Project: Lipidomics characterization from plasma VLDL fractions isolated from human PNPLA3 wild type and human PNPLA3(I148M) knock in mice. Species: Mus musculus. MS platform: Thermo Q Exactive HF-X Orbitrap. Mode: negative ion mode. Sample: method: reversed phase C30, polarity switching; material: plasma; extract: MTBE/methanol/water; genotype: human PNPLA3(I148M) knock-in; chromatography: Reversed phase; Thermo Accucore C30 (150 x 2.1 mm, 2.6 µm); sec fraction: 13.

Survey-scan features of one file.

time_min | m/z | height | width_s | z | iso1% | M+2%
18.20 | 249.043 | 7.6e5 | 19 | - | - | -
18.27 | 346.872 | 7.1e5 | 4 | - | - | -
18.27 | 348.870 | 4.6e5 | 4 | - | - | -
18.37 | 248.897 | 4.9e5 | 10 | - | - | -
18.43 | 248.941 | 3.3e5 | 31 | - | - | -
18.43 | 248.997 | 3.1e5 | 211 | - | - | -
18.46 | 1011.873 | 8.1e5 | 7 | 1 | 70 | 26
18.46 | 346.872 | 4.8e5 | 4 | - | - | -
18.58 | 249.045 | 7.8e5 | 29 | - | - | -
18.58 | 248.945 | 2.5e5 | 10 | - | - | -
18.61 | 248.904 | 7.3e5 | 40 | - | - | -
18.68 | 509.494 | 2.5e5 | 134 | - | - | -
18.71 | 346.872 | 6.0e5 | 6 | - | - | -
18.73 | 348.870 | 4.9e5 | 9 | - | - | -
18.80 | 248.897 | 5.8e5 | 18 | - | - | -
18.86 | 346.873 | 4.9e5 | 4 | - | - | -
18.86 | 348.870 | 3.7e5 | 4 | - | - | -
18.87 | 248.945 | 2.5e5 | 23 | - | - | -
18.95 | 249.042 | 6.3e5 | 15 | - | - | -
19.02 | 212.911 | 4.4e5 | 4 | - | - | -
19.06 | 249.007 | 2.7e5 | 21 | - | - | -
19.06 | 348.870 | 2.5e5 | 7 | - | - | -
19.09 | 249.046 | 7.3e5 | 8 | - | - | -
19.15 | 248.949 | 2.4e5 | 22 | - | - | -
19.17 | 248.904 | 6.4e5 | 18 | - | - | -
19.24 | 248.945 | 2.9e5 | 10 | - | - | -
19.25 | 249.046 | 7.5e5 | 11 | - | - | -
19.33 | 249.002 | 2.6e5 | 57 | - | - | -
19.47 | 249.045 | 7.2e5 | 7 | - | - | -
19.62 | 249.041 | 4.7e5 | 14 | - | - | -
19.65 | 346.872 | 6.7e5 | 5 | - | - | -
19.65 | 348.870 | 4.8e5 | 6 | - | - | -
19.65 | 498.785 | 2.9e5 | 10 | - | - | -
19.68 | 249.046 | 7.8e5 | 31 | - | - | -
19.71 | 248.901 | 7.7e5 | 15 | - | - | -
19.84 | 248.904 | 6.0e5 | 27 | - | - | -
19.95 | 248.945 | 2.5e5 | 37 | - | - | -
20.06 | 248.898 | 6.1e5 | 18 | - | - | -
20.12 | 249.042 | 4.7e5 | 12 | - | - | -
20.18 | 249.049 | 5.8e5 | 5 | - | - | -
20.21 | 346.872 | 4.6e5 | 3 | - | - | -
20.21 | 249.007 | 3.0e5 | 23 | - | - | -
20.32 | 248.902 | 8.4e5 | 29 | - | - | -
20.32 | 249.006 | 3.0e5 | 4 | - | - | -
20.32 | 248.945 | 2.8e5 | 15 | - | - | -
20.33 | 348.870 | 2.8e5 | 8 | - | - | -
20.43 | 249.041 | 4.8e5 | 4 | - | - | -
20.50 | 248.897 | 5.8e5 | 5 | - | - | -
20.53 | 249.046 | 8.0e5 | 4 | - | - | -
20.53 | 346.872 | 3.7e5 | 11 | - | - | -
20.61 | 249.041 | 3.6e5 | 5 | - | - | -
20.69 | 249.046 | 8.2e5 | 26 | - | - | -
20.71 | 248.945 | 2.3e5 | 8 | - | - | -
20.74 | 348.870 | 3.4e5 | 4 | - | - | -
20.85 | 249.042 | 5.7e5 | 12 | - | - | -
20.91 | 248.897 | 5.8e5 | 5 | - | - | -
20.96 | 249.006 | 2.9e5 | 9 | - | - | -
21.00 | 226.979 | 8.3e5 | 600 | - | - | -
21.06 | 346.872 | 3.2e5 | 13 | - | - | -
21.06 | 248.942 | 3.0e5 | 22 | - | - | -
21.11 | 249.002 | 2.6e5 | 18 | - | - | -
21.16 | 280.940 | 2.0e6 | 15 | - | - | -
21.16 | 520.911 | 1.5e6 | 13 | 1 | 12 | 6
21.16 | 518.916 | 3.2e5 | 23 | - | - | -
21.18 | 249.042 | 7.0e5 | 14 | - | - | -
21.18 | 504.901 | 3.2e5 | 22 | - | - | -
21.18 | 502.904 | 3.1e5 | 17 | - | - | -
21.18 | 248.949 | 2.6e5 | 62 | - | - | -
21.19 | 770.962 | 2.9e5 | 16 | - | - | -
21.21 | 248.901 | 8.8e5 | 16 | - | - | -
21.24 | 249.050 | 5.3e5 | 12 | - | - | -
21.24 | 516.919 | 2.9e5 | 19 | - | - | -
21.28 | 688.959 | 2.8e5 | 27 | - | - | -
21.40 | 248.898 | 6.0e5 | 25 | - | - | -
21.62 | 248.905 | 5.5e5 | 8 | - | - | -
21.62 | 248.940 | 3.5e5 | 15 | - | - | -
21.76 | 346.872 | 2.4e5 | 7 | - | - | -
21.79 | 248.897 | 4.8e5 | 4 | - | - | -
21.82 | 249.042 | 5.6e5 | 16 | - | - | -
21.87 | 249.049 | 6.8e5 | 6 | - | - | -
21.88 | 248.941 | 2.6e5 | 4 | - | - | -
21.90 | 230.047 | 6.2e5 | 627 | - | - | -
21.90 | 249.002 | 3.1e5 | 5 | - | - | -
21.91 | 248.901 | 9.4e5 | 34 | - | - | -
21.91 | 348.870 | 2.3e5 | 6 | - | - | -
21.94 | 249.042 | 6.6e5 | 6 | - | - | -
22.01 | 248.949 | 2.8e5 | 11 | - | - | -
22.09 | 249.046 | 8.6e5 | 19 | - | - | -
22.09 | 249.006 | 3.1e5 | 10 | - | - | -
22.14 | 248.945 | 3.1e5 | 12 | - | - | -
22.17 | 248.898 | 6.5e5 | 6 | - | - | -
22.26 | 249.005 | 3.1e5 | 10 | - | - | -
22.31 | 249.049 | 7.2e5 | 5 | - | - | -
22.38 | 426.968 | 4.2e6 | 103 | - | - | -
22.38 | 249.045 | 8.2e5 | 6 | - | - | -
22.38 | 248.905 | 6.1e5 | 5 | - | - | -
22.38 | 249.004 | 3.1e5 | 17 | - | - | -
22.38 | 543.028 | 2.7e5 | 55 | - | - | -
22.38 | 506.897 | 2.7e5 | 12 | - | - | -
22.40 | 639.593 | 5.4e5 | 252 | - | - | -
22.44 | 427.972 | 4.7e5 | 76 | - | - | -
22.44 | 248.940 | 3.2e5 | 10 | - | - | -
22.45 | 248.902 | 8.3e5 | 7 | - | - | -
22.45 | 667.625 | 4.3e5 | 190 | - | - | -
22.45 | 249.041 | 4.0e5 | 3 | - | - | -
22.48 | 723.688 | 3.5e5 | 143 | - | - | -
22.56 | 248.906 | 3.9e5 | 5 | - | - | -
22.57 | 249.044 | 8.4e5 | 7 | - | - | -
22.60 | 695.656 | 3.7e5 | 65 | - | - | -
22.63 | 541.484 | 3.1e5 | 45 | - | - | -
22.63 | 612.565 | 3.0e5 | 163 | - | - | -
22.63 | 779.749 | 2.4e5 | 24 | 1 | 53 | -
22.64 | 249.049 | 6.0e5 | 4 | - | - | -
22.69 | 611.562 | 6.2e5 | 270 | - | - | -
22.72 | 551.542 | 2.5e5 | 11 | - | - | -
22.72 | 663.668 | 2.3e5 | 12 | - | - | -
22.73 | 745.612 | 2.2e6 | 195 | 1 | 54 | -
22.73 | 275.100 | 1.1e6 | 213 | 1 | 12 | -
22.73 | 249.048 | 8.8e5 | 10 | - | - | -
22.73 | 481.463 | 4.5e5 | 13 | 1 | 33 | -
22.73 | 248.895 | 3.2e5 | 8 | - | - | -
22.73 | 249.002 | 3.0e5 | 16 | - | - | -
22.73 | 425.401 | 2.8e5 | 10 | - | - | -
22.73 | 1028.870 | 2.2e5 | 47 | - | - | -
22.75 | 357.103 | 2.6e7 | 10 | 1 | 12 | 2
22.75 | 315.093 | 5.9e6 | 11 | 1 | 10 | 3
22.75 | 286.066 | 3.1e6 | 8 | 1 | 8 | -
22.75 | 279.087 | 2.9e6 | 10 | 1 | 10 | 33
22.75 | 384.936 | 2.8e6 | 14 | 1 | 7 | -
22.75 | 316.948 | 2.0e6 | 6 | - | - | -
22.75 | 343.088 | 2.0e6 | 7 | 1 | 12 | -
22.75 | 312.043 | 1.9e6 | 64 | 1 | 9 | -
22.75 | 265.071 | 1.3e6 | 10 | 1 | 10 | 36
22.75 | 383.080 | 1.2e6 | 29 | - | - | -
22.75 | 452.924 | 9.6e5 | 7 | - | - | -
22.75 | 730.620 | 8.6e5 | 73 | 1 | 28 | -
22.75 | 251.092 | 6.5e5 | 8 | - | - | -
22.75 | 247.105 | 6.5e5 | 90 | - | - | -
22.75 | 331.973 | 6.1e5 | 5 | - | - | -
22.75 | 343.124 | 4.8e5 | 8 | - | - | -
22.75 | 306.920 | 4.6e5 | 7 | - | - | -
22.75 | 467.448 | 4.4e5 | 10 | 2 | 61 | -
22.75 | 372.114 | 4.0e5 | 10 | - | - | -
22.75 | 244.055 | 3.6e5 | 9 | - | - | -
22.75 | 442.895 | 3.5e5 | 7 | - | - | -
22.75 | 495.479 | 3.3e5 | 10 | 1 | 40 | -
22.75 | 369.103 | 3.2e5 | 7 | - | - | -
22.75 | 248.945 | 3.1e5 | 6 | - | - | -
22.75 | 588.899 | 3.1e5 | 10 | - | - | -
22.75 | 509.495 | 2.8e5 | 12 | 1 | 50 | -
22.75 | 237.076 | 2.6e5 | 10 | - | - | -
22.75 | 310.931 | 2.6e5 | 8 | - | - | -
22.75 | 635.636 | 2.6e5 | 8 | 1 | 53 | -
22.75 | 649.652 | 2.6e5 | 13 | 1 | 40 | -
22.75 | 212.988 | 2.5e5 | 6 | - | - | -
22.75 | 523.510 | 2.5e5 | 12 | - | - | -
22.75 | 565.557 | 2.4e5 | 14 | - | - | -
22.75 | 300.082 | 2.3e5 | 9 | - | - | -
22.76 | 229.094 | 1.7e6 | 256 | 1 | 12 | -
22.76 | 371.119 | 7.6e5 | 9 | - | - | -
22.76 | 263.985 | 6.2e5 | 7 | - | - | -
22.76 | 353.955 | 5.1e5 | 6 | - | - | -
22.76 | 238.932 | 3.7e5 | 6 | - | - | -
22.76 | 272.051 | 3.3e5 | 14 | - | - | -
22.76 | 439.416 | 3.3e5 | 106 | 1 | 34 | -
22.76 | 355.088 | 2.8e5 | 8 | - | - | -
22.76 | 399.960 | 2.8e5 | 7 | - | - | -
22.76 | 735.583 | 2.6e5 | 16 | - | - | -
22.77 | 248.962 | 2.0e7 | 9 | 1 | 7 | 2
22.77 | 243.110 | 4.1e6 | 199 | 1 | 11 | -
22.77 | 289.116 | 1.9e6 | 182 | - | - | -
22.77 | 306.106 | 1.0e6 | 13 | - | - | -
22.77 | 330.112 | 4.5e5 | 9 | 1 | 24 | -
22.77 | 374.907 | 4.1e5 | 7 | - | - | -
22.77 | 701.585 | 3.3e5 | 9 | - | - | -
22.77 | 1027.868 | 2.7e5 | 14 | - | - | -
22.79 | 280.940 | 2.1e6 | 12 | - | - | -
22.79 | 729.617 | 1.7e6 | 87 | - | - | -
22.79 | 725.643 | 6.0e5 | 185 | 1 | 50 | -
22.79 | 357.065 | 4.9e5 | 18 | - | - | -
22.79 | 453.432 | 3.6e5 | 15 | - | - | -
22.79 | 537.526 | 2.8e5 | 10 | 1 | 40 | -
22.79 | 209.154 | 2.5e5 | 27 | - | - | -
22.79 | 709.648 | 2.5e5 | 11 | - | - | -
22.80 | 747.618 | 3.6e5 | 15 | - | - | -
22.82 | 248.985 | 1.3e6 | 81 | - | - | -
22.82 | 293.176 | 5.9e5 | 254 | - | - | -
22.82 | 248.997 | 3.9e5 | 35 | - | - | -
22.83 | 248.943 | 3.0e5 | 24 | - | - | -
22.86 | 426.968 | 4.4e6 | 150 | 1 | 9 | -
22.86 | 668.627 | 2.5e5 | 74 | - | - | -
22.92 | 248.949 | 2.6e5 | 10 | - | - | -
22.96 | 249.006 | 3.5e5 | 10 | - | - | -
23.01 | 248.945 | 2.6e5 | 10 | - | - | -
23.01 | 428.964 | 2.3e5 | 24 | - | - | -
23.04 | 249.044 | 8.6e5 | 25 | - | - | -
23.05 | 543.028 | 3.3e5 | 47 | - | - | -
23.15 | 527.467 | 1.3e6 | 226 | - | - | -
23.15 | 248.901 | 8.6e5 | 5 | - | - | -
23.24 | 552.877 | 2.6e5 | 82 | - | - | -
23.26 | 555.499 | 1.1e6 | 238 | - | - | -
23.26 | 248.904 | 7.3e5 | 6 | - | - | -
23.28 | 538.861 | 2.4e5 | 107 | - | - | -
23.31 | 248.898 | 7.5e5 | 7 | - | - | -
23.31 | 556.502 | 4.8e5 | 210 | - | - | -
23.31 | 248.945 | 2.9e5 | 10 | - | - | -
23.31 | 468.942 | 2.6e5 | 90 | - | - | -
23.39 | 248.950 | 2.6e5 | 18 | - | - | -
23.40 | 248.941 | 3.3e5 | 9 | - | - | -
23.40 | 249.002 | 2.8e5 | 10 | - | - | -
23.49 | 249.046 | 8.6e5 | 27 | - | - | -
23.49 | 640.596 | 2.9e5 | 110 | - | - | -
23.55 | 584.534 | 3.7e5 | 227 | - | - | -
23.56 | 249.006 | 3.4e5 | 19 | - | - | -
23.58 | 751.718 | 2.7e5 | 145 | - | - | -
23.58 | 569.514 | 2.3e5 | 116 | - | - | -
23.65 | 248.949 | 2.8e5 | 24 | - | - | -
23.69 | 248.901 | 8.6e5 | 27 | - | - | -
23.72 | 253.145 | 2.6e5 | 236 | - | - | -
23.74 | 249.042 | 6.9e5 | 11 | - | - | -
23.80 | 249.049 | 7.7e5 | 19 | - | - | -
23.93 | 248.941 | 3.0e5 | 10 | - | - | -
23.93 | 249.002 | 2.7e5 | 12 | - | - | -
23.93 | 557.834 | 2.6e5 | 8 | - | - | -
23.97 | 248.898 | 7.6e5 | 24 | - | - | -
23.98 | 500.440 | 4.5e5 | 152 | - | - | -
24.01 | 403.093 | 2.3e5 | 102 | - | - | -
24.06 | 249.005 | 3.1e5 | 6 | - | - | -
24.07 | 813.599 | 3.3e5 | 146 | - | - | -
24.17 | 249.045 | 8.3e5 | 16 | - | - | -
24.17 | 248.949 | 2.4e5 | 21 | - | - | -
24.20 | 528.470 | 5.6e5 | 209 | 1 | 22 | -
24.20 | 248.945 | 3.3e5 | 10 | - | - | -
24.25 | 248.901 | 8.9e5 | 17 | - | - | -
24.25 | 249.042 | 6.7e5 | 17 | - | - | -
24.26 | 249.006 | 3.3e5 | 10 | - | - | -
24.41 | 248.997 | 3.2e5 | 21 | - | - | -
24.41 | 262.075 | 2.3e5 | 12 | - | - | -
24.42 | 248.897 | 5.8e5 | 4 | - | - | -
24.44 | 248.941 | 3.4e5 | 16 | - | - | -
24.45 | 249.002 | 2.9e5 | 16 | - | - | -
24.56 | 248.898 | 6.5e5 | 8 | - | - | -
24.63 | 248.902 | 8.5e5 | 17 | - | - | -
24.64 | 280.983 | 5.1e5 | 154 | - | - | -
24.72 | 249.042 | 7.9e5 | 10 | - | - | -
24.72 | 248.897 | 7.0e5 | 12 | - | - | -
24.72 | 249.005 | 2.9e5 | 12 | - | - | -
24.73 | 513.452 | 3.2e5 | 190 | - | - | -
24.73 | 248.950 | 3.0e5 | 44 | - | - | -
24.85 | 230.986 | 3.5e5 | 154 | - | - | -
24.89 | 249.047 | 8.6e5 | 21 | - | - | -
24.91 | 294.982 | 2.9e5 | 131 | - | - | -
24.98 | 248.901 | 9.7e5 | 7 | - | - | -
24.99 | 249.050 | 5.7e5 | 21 | - | - | -
25.04 | 457.389 | 2.2e5 | 34 | - | - | -
25.05 | 248.905 | 6.3e5 | 6 | - | - | -
25.07 | 485.421 | 3.2e5 | 197 | - | - | -
25.10 | 499.436 | 9.4e5 | 213 | - | - | -
25.10 | 797.604 | 2.8e5 | 113 | - | - | -
25.11 | 248.898 | 7.4e5 | 7 | - | - | -
25.11 | 222.969 | 3.0e5 | 1138 | - | - | -
25.11 | 554.874 | 2.3e5 | 76 | - | - | -
25.13 | 249.042 | 7.2e5 | 10 | - | - | -
25.13 | 248.993 | 5.8e5 | 1032 | - | - | -
25.13 | 248.945 | 3.0e5 | 20 | - | - | -
25.17 | 249.006 | 3.9e5 | 28 | - | - | -
25.18 | 583.530 | 8.1e5 | 260 | - | - | -
25.18 | 248.997 | 3.2e5 | 45 | - | - | -
25.29 | 229.044 | 8.4e6 | 160 | - | - | -
25.33 | 299.098 | 6.6e5 | 6 | - | - | -
25.33 | 201.099 | 4.2e5 | 15 | - | - | -
25.33 | 231.110 | 4.2e5 | 7 | - | - | -
25.33 | 343.124 | 3.8e5 | 9 | - | - | -
25.33 | 287.099 | 3.2e5 | 13 | - | - | -
25.34 | 329.108 | 9.5e6 | 8 | 1 | 10 | 2
25.34 | 215.115 | 4.4e6 | 7 | 1 | 8 | -
25.34 | 261.121 | 3.1e6 | 7 | 1 | 9 | -
25.34 | 452.924 | 1.0e6 | 6 | - | - | -
25.34 | 656.887 | 3.2e5 | 6 | - | - | -
25.34 | 299.148 | 2.4e5 | 9 | - | - | -
25.36 | 316.948 | 2.4e6 | 6 | - | - | -
25.36 | 427.157 | 9.2e5 | 6 | 1 | 18 | -
25.36 | 367.136 | 5.5e5 | 11 | - | - | -
25.36 | 359.169 | 5.1e5 | 6 | - | - | -
25.36 | 588.899 | 4.8e5 | 7 | - | - | -
25.36 | 375.164 | 3.3e5 | 6 | - | - | -
25.36 | 369.153 | 2.3e5 | 5 | - | - | -
25.37 | 457.167 | 8.8e5 | 7 | 1 | 18 | -
25.37 | 343.174 | 8.4e5 | 5 | 1 | 13 | -
25.37 | 294.954 | 8.3e5 | 6 | 1 | 12 | 12
25.37 | 329.158 | 7.7e5 | 6 | 1 | 17 | -
25.37 | 389.180 | 7.0e5 | 5 | - | - | -
25.37 | 362.942 | 4.9e5 | 6 | 1 | 25 | -
25.37 | 313.164 | 4.8e5 | 6 | - | - | -
25.37 | 227.028 | 4.6e5 | 9 | - | - | -
25.37 | 299.919 | 3.9e5 | 13 | - | - | -
25.37 | 378.919 | 3.3e5 | 8 | - | - | -
25.37 | 371.902 | 3.2e5 | 7 | - | - | -
25.37 | 386.130 | 3.1e5 | 7 | - | - | -
25.37 | 443.152 | 2.9e5 | 8 | - | - | -
25.37 | 430.929 | 2.5e5 | 5 | - | - | -
25.39 | 226.966 | 1.3e6 | 8 | 1 | 15 | 14
25.39 | 242.944 | 9.8e5 | 8 | - | - | -
25.39 | 362.876 | 5.0e5 | 11 | 1 | 25 | -
25.39 | 310.931 | 4.7e5 | 7 | - | - | -
25.39 | 415.157 | 2.7e5 | 7 | - | - | -
25.39 | 296.136 | 2.5e5 | 4 | - | - | -
25.40 | 303.914 | 2.6e5 | 12 | - | - | -
25.42 | 254.991 | 4.1e5 | 8 | - | - | -
25.45 | 235.926 | 4.9e6 | 13 | 1 | 4 | -
25.45 | 231.932 | 2.5e6 | 224 | - | - | -
25.45 | 233.931 | 3.5e5 | 18 | - | - | -
25.45 | 232.932 | 2.4e5 | 16 | - | - | -
25.45 | 348.860 | 2.3e5 | 6 | - | - | -
25.46 | 471.944 | 3.6e5 | 12 | - | - | -
25.46 | 248.905 | 2.9e5 | 4 | - | - | -
25.48 | 248.962 | 1.7e6 | 24 | - | - | -
25.48 | 257.939 | 5.7e5 | 8 | - | - | -
25.48 | 212.911 | 2.4e5 | 12 | - | - | -
25.49 | 225.897 | 6.2e5 | 14 | - | - | -
25.49 | 248.899 | 4.9e5 | 5 | - | - | -
25.56 | 248.901 | 4.9e5 | 23 | - | - | -
25.57 | 249.049 | 3.6e5 | 8 | - | - | -
25.62 | 249.042 | 2.6e5 | 9 | - | - | -
25.72 | 235.926 | 2.3e7 | 4 | 1 | 4 | 2
25.72 | 249.978 | 9.1e6 | 4 | 1 | 6 | -
25.72 | 225.897 | 6.5e6 | 3 | - | - | -
25.72 | 231.932 | 5.6e6 | 4 | - | - | -
25.72 | 215.868 | 5.3e6 | 3 | - | - | -
25.72 | 352.854 | 3.7e6 | 5 | - | - | -
25.72 | 217.865 | 3.7e6 | 3 | - | - | -
25.72 | 239.950 | 2.0e6 | 3 | - | - | -
25.72 | 207.931 | 1.7e6 | 4 | - | - | -
25.72 | 233.931 | 1.6e6 | 4 | - | - | -
25.72 | 303.914 | 1.3e6 | 3 | - | - | -
25.72 | 348.860 | 8.7e5 | 5 | - | - | -
25.72 | 390.871 | 5.8e5 | 4 | 1 | 23 | -
25.72 | 232.931 | 5.7e5 | 4 | - | - | -
25.72 | 249.046 | 5.0e5 | 16 | - | - | -
25.72 | 299.919 | 4.8e5 | 5 | - | - | -
25.72 | 247.984 | 4.0e5 | 3 | - | - | -
25.72 | 209.927 | 3.5e5 | 5 | - | - | -
25.72 | 365.885 | 3.1e5 | 5 | - | - | -
25.72 | 229.937 | 2.9e5 | 4 | - | - | -
25.83 | 235.926 | 6.6e7 | 4 | 1 | 4 | -
25.83 | 249.978 | 1.9e7 | 4 | 1 | 6 | -
25.83 | 225.897 | 1.4e7 | 4 | - | - | -
25.83 | 231.932 | 8.9e6 | 4 | 1 | 9 | 47
25.83 | 215.868 | 5.2e6 | 4 | - | - | -
25.83 | 207.931 | 5.1e6 | 4 | - | - | -
25.83 | 227.894 | 4.5e6 | 5 | - | - | -
25.83 | 217.866 | 3.4e6 | 4 | - | - | -
25.83 | 348.860 | 1.5e6 | 5 | - | - | -
25.83 | 390.871 | 8.4e5 | 4 | - | - | -
25.83 | 365.885 | 7.9e5 | 4 | - | - | -
25.83 | 304.914 | 7.0e5 | 23 | 1 | 17 | -
25.83 | 299.919 | 5.5e5 | 4 | - | - | -
25.83 | 229.937 | 4.5e5 | 4 | - | - | -
25.83 | 222.878 | 3.6e5 | 4 | - | - | -
25.83 | 220.878 | 3.4e5 | 5 | - | - | -
25.83 | 285.909 | 3.3e5 | 4 | - | - | -
25.83 | 249.050 | 2.7e5 | 7 | - | - | -
25.83 | 219.879 | 2.6e5 | 4 | - | - | -
25.99 | 225.897 | 4.1e5 | 4 | - | - | -
25.99 | 248.902 | 3.1e5 | 18 | - | - | -
26.16 | 248.959 | 2.6e5 | 6 | - | - | -
26.22 | 235.926 | 5.1e6 | 5 | 1 | 5 | 2
26.22 | 231.932 | 2.3e6 | 4 | - | - | -
26.22 | 225.897 | 6.7e5 | 5 | - | - | -
26.22 | 352.854 | 5.1e5 | 5 | - | - | -
26.22 | 207.931 | 4.4e5 | 4 | - | - | -
26.22 | 233.931 | 3.6e5 | 4 | - | - | -
26.22 | 232.932 | 2.3e5 | 4 | - | - | -
26.42 | 248.901 | 2.4e5 | 11 | - | - | -
27.10 | 248.961 | 9.5e5 | 4 | - | - | -
27.16 | 248.962 | 1.0e6 | 5 | - | - | -
27.35 | 225.897 | 2.8e5 | 4 | - | - | -
27.52 | 249.046 | 3.8e5 | 43 | - | - | -
27.52 | 248.897 | 2.3e5 | 7 | - | - | -
27.55 | 231.932 | 3.1e6 | 4 | - | - | -
27.55 | 225.897 | 8.4e5 | 5 | - | - | -
27.55 | 207.931 | 6.1e5 | 5 | - | - | -
27.55 | 233.931 | 5.5e5 | 4 | - | - | -
27.55 | 205.839 | 3.7e5 | 7 | - | - | -
27.55 | 248.900 | 3.4e5 | 18 | - | - | -
27.55 | 303.914 | 3.0e5 | 6 | - | - | -
27.55 | 299.919 | 2.9e5 | 5 | - | - | -
27.55 | 390.871 | 2.9e5 | 6 | - | - | -
27.55 | 232.931 | 2.8e5 | 4 | - | - | -
27.55 | 236.930 | 2.8e5 | 8 | - | - | -
27.70 | 248.904 | 2.7e5 | 13 | - | - | -
27.85 | 248.900 | 3.1e5 | 26 | - | - | -
27.93 | 248.905 | 2.4e5 | 9 | - | - | -
28.23 | 248.897 | 2.4e5 | 6 | - | - | -
28.45 | 231.932 | 7.1e5 | 4 | - | - | -
28.45 | 249.047 | 3.8e5 | 29 | - | - | -
28.47 | 225.897 | 2.3e5 | 5 | - | - | -
28.75 | 249.044 | 3.6e5 | 26 | - | - | -
